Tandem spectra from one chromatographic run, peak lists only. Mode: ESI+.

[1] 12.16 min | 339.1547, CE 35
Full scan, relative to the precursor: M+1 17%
strong (>30%): 160.1871 177.0760 322.2042
weak (<5%): 202.2018 219.0267 226.1649 227.1478 286.1879 292.1530 303.2390 304.2419

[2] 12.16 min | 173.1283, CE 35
strong (>30%): 132.0944 145.1683 155.1886
medium (5-30%): 82.9901 98.1048 101.1256 129.0364 143.1302 156.1586
weak (<5%): 60.9794 76.0880 82.0933 115.1575 128.1528 149.1323 157.9078 159.0640

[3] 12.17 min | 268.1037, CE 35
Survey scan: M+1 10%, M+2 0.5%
strong (>30%): 136.0865

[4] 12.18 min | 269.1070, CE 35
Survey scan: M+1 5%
strong (>30%): 136.0849 137.1116

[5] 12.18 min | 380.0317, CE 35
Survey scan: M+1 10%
strong (>30%): 311.9742

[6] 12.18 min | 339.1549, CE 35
strong (>30%): 160.0943 177.1053 322.1415
medium (5-30%): 227.0741
weak (<5%): 201.0838 202.0906 219.2051 226.0184 292.2079 303.2440 304.2827 321.3273

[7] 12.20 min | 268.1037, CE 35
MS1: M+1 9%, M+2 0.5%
strong (>30%): 136.0807

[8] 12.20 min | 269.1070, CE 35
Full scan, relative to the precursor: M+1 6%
strong (>30%): 136.1055 137.0995

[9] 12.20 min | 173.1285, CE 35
strong (>30%): 132.1087 145.1840 155.1768
medium (5-30%): 59.0821 77.0457 117.0962 127.1141 150.1951 156.1208 164.1652
weak (<5%): 71.9852 95.1054 103.0790 110.9722 122.1472 124.0982 142.9596 146.1255

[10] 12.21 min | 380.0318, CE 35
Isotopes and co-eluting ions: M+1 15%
strong (>30%): 311.9652
weak (<5%): 249.2099

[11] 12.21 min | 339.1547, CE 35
strong (>30%): 160.1266 177.0458 227.0718 322.1911
medium (5-30%): 132.1313 207.1572 321.2475
weak (<5%): 128.9899 133.1651 201.2150 202.1315 208.2195 219.0995 240.9264 274.2141 292.1470 303.2308 304.2505

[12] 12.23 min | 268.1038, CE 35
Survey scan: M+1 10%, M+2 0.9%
strong (>30%): 136.0648

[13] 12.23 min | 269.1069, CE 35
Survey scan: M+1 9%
strong (>30%): 136.0937 137.1036

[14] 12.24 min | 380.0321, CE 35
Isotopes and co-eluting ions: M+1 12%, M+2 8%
strong (>30%): 311.9095
weak (<5%): 249.1620

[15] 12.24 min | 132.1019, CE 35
strong (>30%): 86.1126

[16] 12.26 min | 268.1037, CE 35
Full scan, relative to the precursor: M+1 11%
strong (>30%): 136.0968

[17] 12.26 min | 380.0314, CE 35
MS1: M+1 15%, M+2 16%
strong (>30%): 311.8996
weak (<5%): 249.0269

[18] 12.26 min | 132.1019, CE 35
strong (>30%): 86.1248

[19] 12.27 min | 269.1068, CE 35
strong (>30%): 136.0960 137.0982
weak (<5%): 251.1655

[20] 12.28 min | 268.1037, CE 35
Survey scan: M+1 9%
strong (>30%): 136.1432

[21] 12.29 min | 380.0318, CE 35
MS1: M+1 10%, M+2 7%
strong (>30%): 311.8930
weak (<5%): 249.1839

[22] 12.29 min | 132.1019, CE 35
strong (>30%): 86.0959

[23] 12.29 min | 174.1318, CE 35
strong (>30%): 132.0275 156.1648
medium (5-30%): 55.0354 120.0707 128.0508 129.0530 130.8993 132.9174 146.1638 150.8650 157.0264 157.9961
weak (<5%): 88.9160 101.9734 142.0756 152.1422

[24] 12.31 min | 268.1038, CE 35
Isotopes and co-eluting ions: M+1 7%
strong (>30%): 136.1075

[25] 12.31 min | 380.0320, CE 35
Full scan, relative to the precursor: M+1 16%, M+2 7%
strong (>30%): 311.9341
weak (<5%): 249.0245

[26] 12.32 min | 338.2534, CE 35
strong (>30%): 132.0991 207.1456
weak (<5%): 145.1829 151.1896 176.1143 293.1201 294.0586 320.0479 320.8885 329.1898

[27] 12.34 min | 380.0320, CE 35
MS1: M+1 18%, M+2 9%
strong (>30%): 311.9742
medium (5-30%): 311.3669
weak (<5%): 249.0412

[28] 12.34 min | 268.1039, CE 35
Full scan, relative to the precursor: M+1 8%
strong (>30%): 136.0672

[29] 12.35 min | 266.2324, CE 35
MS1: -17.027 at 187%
strong (>30%): 202.1080 238.0980
medium (5-30%): 166.0784 166.9992 173.9788 195.1581 223.1446 236.2318 239.0981 248.2086 250.9658
weak (<5%): 125.1390 136.0579 192.1867 203.1007 222.1861 225.0849 249.0539

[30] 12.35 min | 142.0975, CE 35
strong (>30%): 98.0568
medium (5-30%): 114.1544 124.0330
weak (<5%): 96.0422 111.8941 133.1737

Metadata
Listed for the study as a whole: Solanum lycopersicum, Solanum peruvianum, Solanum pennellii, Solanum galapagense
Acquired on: LTQ-FT (Thermo Fisher Scientific)
Sample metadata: organism: Solanum lycopersicum; tissue: fruit; cultivar: Furikoma
Title: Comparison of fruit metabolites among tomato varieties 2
